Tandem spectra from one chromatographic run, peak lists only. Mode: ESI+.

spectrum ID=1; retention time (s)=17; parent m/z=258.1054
ProductMz,relative abundance
258.1042,4
185.0747,3
184.0697,58
166.0610,6
143.0065,4
134.0247,3
132.0735,4
130.0843,2
125.9984,2
124.9975,100
124.0367,7
105.1059,2
104.1055,52
98.9829,13
86.0958,25
84.0795,3
71.0717,2
END

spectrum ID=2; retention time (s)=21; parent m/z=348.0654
ProductMz,relative abundance
205.1122,2
201.1198,14
201.0833,3
184.1066,2
183.1105,12
182.0784,2
173.1252,5
159.0768,2
156.1024,2
156.0622,3
147.0735,3
143.1168,4
143.0795,4
138.0882,4
137.0448,9
136.0594,100
132.0980,3
130.0476,3
129.1007,3
120.0622,3
119.0348,2
115.0850,3
110.0676,3
102.0529,7
97.0267,3
84.0431,4
72.0807,4
END

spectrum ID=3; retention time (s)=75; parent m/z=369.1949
ProductMz,relative abundance
331.2341,4
315.1316,4
298.1039,4
260.1947,5
258.1434,5
256.0943,6
250.1158,4
244.0943,20
233.0947,5
216.0977,19
201.0832,4
181.0610,4
171.0656,5
160.0777,4
147.1146,19
147.0458,10
146.0603,4
137.0769,15
136.0750,100
130.0861,9
129.0995,7
119.0494,15
110.0702,8
91.0531,5
84.0811,4
END

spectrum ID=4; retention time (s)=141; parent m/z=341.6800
ProductMz,relative abundance
324.1305,11
306.1194,15
296.1381,4
288.1089,6
278.1258,3
267.1091,6
261.0980,3
253.0919,8
252.1083,7
249.0977,8
235.0798,4
221.1034,9
212.0922,4
207.0873,5
176.0824,4
166.0858,4
166.0621,4
159.0753,5
156.0777,3
141.0665,4
138.0661,2
122.0718,4
111.0735,4
110.0714,100
102.0563,3
93.0453,3
86.0977,17
83.0619,3
END

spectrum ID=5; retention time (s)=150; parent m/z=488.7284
ProductMz,relative abundance
459.2393,4
458.2369,13
359.1190,6
344.2115,4
343.2088,26
326.1844,3
288.0841,10
276.1352,9
272.1710,9
256.1465,5
255.1452,27
244.0919,3
231.0624,2
230.1487,2
219.1128,3
212.1392,3
205.0956,6
191.1181,5
177.1019,14
175.1185,9
173.0551,4
158.0931,4
140.0822,4
129.0649,4
121.0842,9
120.0808,100
115.0882,2
103.0544,3
END

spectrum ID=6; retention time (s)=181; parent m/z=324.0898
ProductMz,relative abundance
243.1274,2
218.0469,24
203.0228,13
137.0831,4
120.0805,3
108.0520,7
107.0492,100
79.0551,2
END

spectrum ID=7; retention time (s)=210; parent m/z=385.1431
ProductMz,relative abundance
383.2069,4
304.1726,3
303.1715,7
181.1059,13
180.1012,100
173.1296,3
162.0924,3
129.1024,4
124.0751,27
120.0801,14
110.0709,4
END

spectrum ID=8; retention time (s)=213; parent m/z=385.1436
ProductMz,relative abundance
383.1990,2
303.1720,4
260.0554,3
245.0728,2
237.1623,6
220.1330,6
181.1043,11
180.1017,100
179.0932,3
162.0897,2
138.0915,4
124.0756,16
120.0816,3
107.0487,3
END

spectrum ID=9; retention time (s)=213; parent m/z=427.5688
ProductMz,relative abundance
305.1748,3
304.1736,6
303.1704,10
263.0827,3
261.0435,3
245.0679,3
244.1687,4
229.1270,3
215.1418,3
207.1139,4
181.1061,38
180.1018,100
162.0912,3
147.1168,2
136.0760,3
129.1035,4
124.0741,11
120.0803,11
110.0723,3
86.0987,4
END

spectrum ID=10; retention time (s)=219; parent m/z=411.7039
ProductMz,relative abundance
374.1676,8
356.1629,8
280.1387,7
279.1329,46
278.1185,6
277.1174,18
269.1692,7
268.1677,18
250.1239,10
249.1231,75
240.1655,6
232.1199,7
231.1127,35
217.1309,10
204.1010,10
186.0874,11
182.1164,14
182.0808,10
170.1006,6
169.0952,98
142.1034,9
141.1015,90
136.0745,22
121.0830,9
120.0800,100
110.0682,7
102.0535,7
70.0664,41
END

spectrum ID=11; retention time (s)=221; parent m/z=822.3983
ProductMz,relative abundance
822.4023,8
547.2905,9
546.2872,26
545.2769,35
544.2737,91
526.2636,8
517.2811,10
516.2772,32
498.2705,7
446.2097,17
445.2059,58
428.1992,7
427.1961,34
417.2104,8
397.2047,26
378.2002,11
374.1678,24
356.1598,29
280.1345,13
279.1320,100
277.1157,28
269.1678,10
268.1639,81
249.1219,17
240.1685,26
186.1223,7
169.0958,62
141.1014,12
END

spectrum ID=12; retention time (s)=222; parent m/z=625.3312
ProductMz,relative abundance
623.0279,25
622.0249,100
558.0134,5
541.0037,2
540.0023,12
477.9857,5
475.9901,3
455.9862,3
393.9689,3
END

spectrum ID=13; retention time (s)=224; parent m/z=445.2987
ProductMz,relative abundance
255.1402,2
245.1827,13
202.1232,4
201.1211,35
199.1798,6
174.1297,10
173.1262,100
132.1015,2
120.0799,4
110.0715,5
86.0968,24
END

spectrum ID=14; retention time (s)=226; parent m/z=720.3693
ProductMz,relative abundance
720.3760,7
640.2881,9
609.3194,13
583.2994,6
582.7973,21
582.2990,22
538.2746,7
532.2731,14
531.7709,28
378.1985,20
341.1418,19
310.1737,12
278.1595,8
277.1532,56
250.1593,20
249.1579,100
230.1161,6
215.1346,10
214.1535,9
213.0848,7
201.1230,6
147.1108,10
137.0766,8
136.0743,63
130.0842,7
129.1004,12
120.0790,7
86.0965,14
END

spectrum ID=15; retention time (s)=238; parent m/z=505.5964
ProductMz,relative abundance
382.2580,5
381.1367,5
380.1395,18
379.1332,100
366.1695,6
273.1363,11
272.1310,40
254.1166,12
229.1551,5
221.1512,7
185.1655,5
138.0926,6
120.0808,8
110.0703,8
86.0949,7
END

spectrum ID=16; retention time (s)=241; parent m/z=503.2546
ProductMz,relative abundance
503.2570,2
379.1329,5
367.1731,6
366.1702,21
306.1471,2
273.1311,19
272.1280,100
261.1283,3
260.1277,13
154.0859,5
139.0941,2
138.0908,20
107.0491,6
END

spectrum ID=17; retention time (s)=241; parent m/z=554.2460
ProductMz,relative abundance
554.2477,100
552.3522,5
552.2792,6
552.2209,6
537.2386,9
536.2335,16
518.2344,8
452.1596,6
451.1502,8
328.0814,5
229.1541,8
183.1500,5
159.0891,7
120.0807,7
86.0966,10
END

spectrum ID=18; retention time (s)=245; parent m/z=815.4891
ProductMz,relative abundance
815.4871,100
727.4421,16
726.4416,32
698.4461,16
614.3605,21
613.3552,67
595.3445,21
585.3600,12
512.3065,13
500.2705,30
498.3285,32
482.2606,21
470.3340,23
431.2524,15
399.2245,25
386.2505,15
385.2445,76
358.2506,11
357.2497,70
342.2047,21
284.1960,15
272.1608,70
254.1500,47
229.1175,14
215.1382,18
203.1383,12
171.1133,10
86.0977,18
END

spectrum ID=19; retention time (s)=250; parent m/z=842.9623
ProductMz,relative abundance
842.9619,8
803.3375,9
751.9016,11
751.4006,30
750.8991,61
750.3979,79
741.8800,7
674.2932,8
584.3765,18
559.2184,7
486.3145,21
485.3077,100
431.2097,10
373.1359,6
339.2011,13
334.1534,7
282.1789,10
260.1970,13
245.1277,36
226.1181,21
218.1349,9
217.1337,44
185.1275,12
159.0932,16
157.1336,18
147.1119,7
120.0797,7
70.0673,7
END

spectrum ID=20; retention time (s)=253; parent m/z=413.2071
ProductMz,relative abundance
289.1269,19
288.1231,100
276.1273,2
270.1119,5
264.1258,3
191.1071,7
179.0947,4
177.0923,2
152.0792,6
151.0748,45
139.1116,2
126.0201,4
123.0804,2
120.0792,2
END

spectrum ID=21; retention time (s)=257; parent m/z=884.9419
ProductMz,relative abundance
839.3903,21
813.4147,31
812.4199,72
795.3904,23
715.3599,15
700.3314,25
699.3304,53
682.3137,25
671.3356,15
628.2993,16
600.2651,26
530.2813,33
529.2782,100
512.2544,14
487.1765,25
428.1874,20
416.1423,21
412.1987,59
327.2022,15
315.1452,19
301.1660,14
301.1169,14
284.1387,54
256.1455,29
246.1443,43
229.1196,42
228.1335,25
159.0909,25
END

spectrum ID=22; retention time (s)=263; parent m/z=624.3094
ProductMz,relative abundance
622.0288,100
558.0161,4
540.0057,11
477.9891,4
475.9928,3
455.9874,2
393.9703,2
END

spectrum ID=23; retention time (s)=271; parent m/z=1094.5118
ProductMz,relative abundance
1094.5128,26
994.5356,4
980.4535,7
979.9046,4
851.3892,4
847.4710,5
816.3238,4
729.3036,6
619.3072,6
592.2772,4
471.2102,4
345.1834,9
344.1820,31
299.1721,8
271.1763,6
230.1564,11
229.1535,100
228.1345,24
213.0882,4
200.1348,4
185.0943,4
183.1140,4
120.0798,4
END

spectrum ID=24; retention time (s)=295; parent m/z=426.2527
ProductMz,relative abundance
409.2040,10
372.2610,8
371.2579,30
354.2511,21
353.2476,100
336.2418,10
335.2361,52
317.2276,16
311.2022,8
307.2421,13
297.1854,6
271.1701,11
259.1707,6
253.1581,8
245.1523,17
243.1368,13
235.1471,6
227.1406,10
225.1613,8
223.1521,6
213.1643,8
211.1476,6
209.1305,7
199.1485,10
175.1112,8
157.0999,7
147.1164,6
145.0991,7
END

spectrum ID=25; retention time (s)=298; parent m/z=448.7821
ProductMz,relative abundance
447.2425,100
446.7826,2
446.2794,11
438.2733,3
437.2765,5
430.2272,4
429.2313,26
428.7695,4
419.2614,3
411.2186,6
410.2523,4
373.2719,4
356.2692,5
355.2636,23
255.2111,3
195.1373,4
177.1263,3
173.1325,3
161.1311,6
159.1172,9
147.1152,4
145.1010,3
135.1137,2
133.1001,3
133.0662,6
119.0843,3
109.1014,2
107.0854,4
END

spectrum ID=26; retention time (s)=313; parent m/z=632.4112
ProductMz,relative abundance
484.2646,4
483.2633,13
467.2567,4
466.2566,13
465.2520,49
448.2457,5
447.2420,20
429.2302,2
428.7683,2
428.2683,6
419.2630,2
410.2563,4
374.2780,6
373.2737,23
357.2709,4
356.2670,27
355.2632,100
337.2516,4
247.1682,2
245.1510,3
213.1646,2
END

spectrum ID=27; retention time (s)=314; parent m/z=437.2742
ProductMz,relative abundance
434.2920,5
429.2246,5
428.1985,13
427.1922,21
425.1903,7
423.1572,5
411.1893,6
410.1846,19
409.1812,54
407.1693,19
405.1586,8
389.1602,5
357.2741,9
356.2652,22
355.2618,100
247.1714,6
213.1646,12
199.1482,5
149.0975,5
133.0995,6
119.0854,8
END

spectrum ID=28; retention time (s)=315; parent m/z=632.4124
ProductMz,relative abundance
484.2651,3
483.2619,9
467.2573,2
466.2558,14
465.2516,49
448.2467,5
447.2419,19
429.2332,4
374.2788,4
373.2733,13
357.2699,3
356.2664,26
355.2633,100
337.2517,4
245.1543,3
213.1625,3
END

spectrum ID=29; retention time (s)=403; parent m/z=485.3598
ProductMz,relative abundance
485.3601,100
437.1863,7
419.1771,19
401.1654,5
365.1435,4
327.1866,2
313.2754,6
283.1519,3
END

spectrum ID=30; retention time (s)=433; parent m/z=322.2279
ProductMz,relative abundance
307.1727,4
305.1875,3
304.1879,15
303.1830,100
286.1779,9
285.2400,5
285.1742,39
267.1628,17
223.0475,21
168.0250,4
167.0226,15
149.0117,38
131.0011,39
112.9930,4
112.0268,4
END

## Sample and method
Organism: Mus musculus
Instrument: impact
Method: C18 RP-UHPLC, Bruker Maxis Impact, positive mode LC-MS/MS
